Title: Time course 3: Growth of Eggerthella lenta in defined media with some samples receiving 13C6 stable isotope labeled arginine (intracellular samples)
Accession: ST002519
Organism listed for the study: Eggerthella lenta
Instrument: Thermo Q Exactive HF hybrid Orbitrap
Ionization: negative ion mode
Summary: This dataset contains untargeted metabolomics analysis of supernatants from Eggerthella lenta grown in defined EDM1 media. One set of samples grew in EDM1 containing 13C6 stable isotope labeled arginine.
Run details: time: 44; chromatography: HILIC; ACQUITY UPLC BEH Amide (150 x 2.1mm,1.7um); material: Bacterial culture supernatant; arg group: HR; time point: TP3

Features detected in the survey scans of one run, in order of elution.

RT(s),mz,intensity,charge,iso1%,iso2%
272,241.914,1.6e4,-,-,-
272,188.888,1.6e4,-,-,-
272,190.938,1.6e4,-,-,-
272,205.940,1.5e4,-,-,-
272,368.858,1.4e4,-,-,-
272,150.934,1.3e4,-,-,-
272,112.991,1.4e4,-,-,-
274,377.136,2.2e4,-,-,-
274,212.017,1.9e4,-,-,-
274,125.873,1.5e4,-,-,-
275,171.066,1.9e5,1,10,-
275,186.898,7.6e4,-,-,-
275,228.905,3.5e4,-,-,-
275,190.889,2.3e4,-,-,-
275,127.076,1.8e4,-,-,-
275,370.839,1.5e4,-,-,-
275,241.828,1.5e4,-,-,-
275,140.986,5.0e4,-,-,-
276,103.004,2.4e4,-,-,-
277,170.884,6.1e4,-,-,-
277,187.907,1.8e4,-,-,-
277,263.920,1.6e4,-,-,-
277,231.871,1.5e4,-,-,-
278,245.895,1.8e5,-,-,-
278,212.885,1.4e5,-,-,-
278,235.082,1.2e5,1,10,-
278,239.904,1.1e5,-,-,-
278,122.894,6.6e4,-,-,-
278,298.078,4.7e4,-,-,-
278,190.976,3.4e4,-,-,-
278,113.007,3.3e4,-,-,-
278,326.037,2.9e4,-,-,-
278,146.971,2.6e4,-,-,-
278,108.936,1.8e4,-,-,-
278,190.918,1.7e4,-,-,-
278,100.905,1.5e4,-,-,-
278,60.475,1.3e4,-,-,-
278,315.175,1.2e5,-,-,-
278,240.902,1.1e5,-,-,-
278,265.877,6.0e4,-,-,-
278,298.943,1.8e4,-,-,-
278,324.847,1.5e4,-,-,-
278,335.008,1.3e4,-,-,-
279,190.879,3.0e4,-,-,-
280,91.020,5.4e4,-,-,-
280,63.993,1.6e4,-,-,-
281,124.984,5.6e4,-,-,-
282,115.921,1.6e5,-,-,-
282,90.987,4.1e4,-,-,-
282,161.885,2.4e4,-,-,-
282,166.892,1.8e4,-,-,-
282,219.930,1.4e4,-,-,-
282,226.909,8.3e4,-,-,-
282,316.178,2.6e4,-,-,-
282,185.013,2.1e4,-,-,-
282,343.820,1.4e4,-,-,-
282,184.915,1.3e4,-,-,-
283,205.923,1.5e4,-,-,-
284,163.929,6.7e4,-,-,-
284,159.887,4.8e4,-,-,-
284,147.942,3.6e4,-,-,-
284,209.919,3.3e4,-,-,-
284,146.972,2.6e4,-,-,-
284,188.895,2.5e4,-,-,-
284,355.850,2.2e4,-,-,-
284,61.986,1.6e4,-,-,-
284,134.895,1.5e4,-,-,-
284,189.932,1.7e5,1,9,-
284,130.051,1.0e5,-,-,-
284,338.859,5.3e4,-,-,-
284,307.856,4.0e4,-,-,-
284,103.920,3.9e4,-,-,-
284,190.978,3.1e4,-,-,-
284,113.008,3.0e4,-,-,-
284,340.855,1.9e4,-,-,-
284,104.928,1.6e4,-,-,-
284,196.922,1.5e4,-,-,-
284,149.937,1.5e4,-,-,-
284,185.896,1.4e4,-,-,-
285,135.011,7.1e4,-,-,-
285,124.891,2.1e4,-,-,-
285,134.014,2.1e4,-,-,-
285,211.915,1.6e4,-,-,-
285,241.970,1.3e4,-,-,-
287,150.916,1.5e4,-,-,-
287,216.884,1.5e4,-,-,-
287,306.058,1.4e4,-,-,-
290,285.909,4.3e4,-,-,-
290,180.919,3.6e4,-,-,-
290,218.876,2.6e4,-,-,-
290,217.878,2.2e4,-,-,-
290,135.031,1.5e4,-,-,-
290,100.905,1.3e4,-,-,-
290,182.919,3.0e4,-,-,-
290,178.916,1.4e4,-,-,-
290,337.862,1.4e4,-,-,-
290,285.126,1.4e4,-,-,-
291,312.095,1.7e5,1,12,-
291,329.085,6.7e4,-,-,-
291,197.963,4.4e4,-,-,-
